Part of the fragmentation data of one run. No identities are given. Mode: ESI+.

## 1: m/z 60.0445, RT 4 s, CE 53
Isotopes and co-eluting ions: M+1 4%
dominant: 60.045 | trace: 50.178 57.624

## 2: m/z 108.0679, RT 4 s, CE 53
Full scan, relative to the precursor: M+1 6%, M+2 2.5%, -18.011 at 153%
dominant: 60.061 91.952 94.064 99.975

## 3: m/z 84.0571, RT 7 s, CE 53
dominant: 56.050 | major: 51.817 52.485 59.296 | minor: 50.255

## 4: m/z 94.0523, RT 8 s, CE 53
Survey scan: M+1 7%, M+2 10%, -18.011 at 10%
dominant: 50.020 50.304 52.617 54.034 55.360 56.476

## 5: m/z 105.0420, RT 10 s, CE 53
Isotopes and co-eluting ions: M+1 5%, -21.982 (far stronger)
dominant: 63.462 67.731 69.302 85.003

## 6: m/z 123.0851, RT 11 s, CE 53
dominant: 123.086 | minor: 59.449 118.811

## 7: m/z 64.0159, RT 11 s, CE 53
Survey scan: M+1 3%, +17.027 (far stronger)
dominant: 55.739 56.417 58.226

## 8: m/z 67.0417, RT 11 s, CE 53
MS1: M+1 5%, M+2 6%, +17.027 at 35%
dominant: 52.191 56.478 62.392 63.050 67.042

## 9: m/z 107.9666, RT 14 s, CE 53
dominant: 51.340 51.890 53.182 55.250 56.948 58.994 88.855 95.635

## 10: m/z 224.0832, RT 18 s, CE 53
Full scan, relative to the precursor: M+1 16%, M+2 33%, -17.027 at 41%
dominant: 56.943 72.937 | major: 84.874 90.948 125.015 131.974

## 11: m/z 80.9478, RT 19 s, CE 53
dominant: 54.034 | minor: 53.998 | trace: 60.003

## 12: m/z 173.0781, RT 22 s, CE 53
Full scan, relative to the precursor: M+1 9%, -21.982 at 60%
dominant: 86.097 143.447 | major: 78.284 160.556

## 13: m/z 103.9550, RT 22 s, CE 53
dominant: 60.081 | major: 58.066 | minor: 59.074

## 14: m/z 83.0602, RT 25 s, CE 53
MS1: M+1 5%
dominant: 83.060 | major: 78.601

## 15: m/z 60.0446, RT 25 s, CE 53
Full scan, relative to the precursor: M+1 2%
dominant: 60.045 | minor: 60.081 | trace: 60.407

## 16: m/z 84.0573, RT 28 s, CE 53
dominant: 56.050 | minor: 67.068 76.085

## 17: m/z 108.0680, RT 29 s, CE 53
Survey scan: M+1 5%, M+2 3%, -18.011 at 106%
dominant: 53.511 62.603 75.683 79.015 90.050 91.008

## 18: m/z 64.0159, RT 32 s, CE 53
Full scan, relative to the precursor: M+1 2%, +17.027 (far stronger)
dominant: 55.522 58.738

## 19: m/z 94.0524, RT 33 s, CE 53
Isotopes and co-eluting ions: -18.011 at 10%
dominant: 54.034 54.082 62.520 70.825 84.360

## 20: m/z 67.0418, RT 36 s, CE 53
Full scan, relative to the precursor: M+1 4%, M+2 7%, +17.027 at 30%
dominant: 51.457 52.805 60.728

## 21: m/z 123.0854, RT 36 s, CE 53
dominant: 123.086 | minor: 63.889 69.051 95.061 95.069 105.960 110.972

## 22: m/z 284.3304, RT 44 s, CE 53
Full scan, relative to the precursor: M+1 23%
dominant: 54.894 65.991 79.099 81.987 102.022 198.129 284.332

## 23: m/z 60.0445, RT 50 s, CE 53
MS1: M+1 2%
dominant: 60.045 | trace: 52.038 53.598

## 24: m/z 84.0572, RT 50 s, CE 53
dominant: 56.050 | minor: 50.426

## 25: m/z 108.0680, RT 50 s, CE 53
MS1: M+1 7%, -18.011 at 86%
dominant: 91.952 | minor: 52.404 78.706 86.070 86.848

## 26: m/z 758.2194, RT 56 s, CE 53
dominant: 55.055 67.055 79.055 81.070 91.054 91.058 | major: 54.936 95.050 98.105 119.993 221.829 296.956 301.358 306.346 428.430 443.050

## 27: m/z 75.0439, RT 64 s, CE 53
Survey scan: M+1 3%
dominant: 75.044 | minor: 67.742

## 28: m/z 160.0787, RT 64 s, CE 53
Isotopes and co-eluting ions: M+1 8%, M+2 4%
dominant: 55.055 69.070 96.081 | major: 65.006 67.054 79.054 160.078 | minor: 54.034 58.081 62.061 78.044

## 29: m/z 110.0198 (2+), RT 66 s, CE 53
dominant: 52.042 63.983 76.588 92.980 96.264

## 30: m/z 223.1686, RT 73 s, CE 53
dominant: 91.950 99.033 115.055 141.071 142.079 | major: 75.037 104.985 128.063

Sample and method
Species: Rattus norvegicus
Mass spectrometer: Thermo Q Exactive Orbitrap
Study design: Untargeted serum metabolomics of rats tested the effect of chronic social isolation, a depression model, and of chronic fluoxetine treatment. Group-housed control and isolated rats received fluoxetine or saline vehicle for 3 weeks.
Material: serum
Treatment: fluoxetine
Time: 3 weeks treatment
Dose: 15 mg/kg/day
Health: control (group housed)
Study: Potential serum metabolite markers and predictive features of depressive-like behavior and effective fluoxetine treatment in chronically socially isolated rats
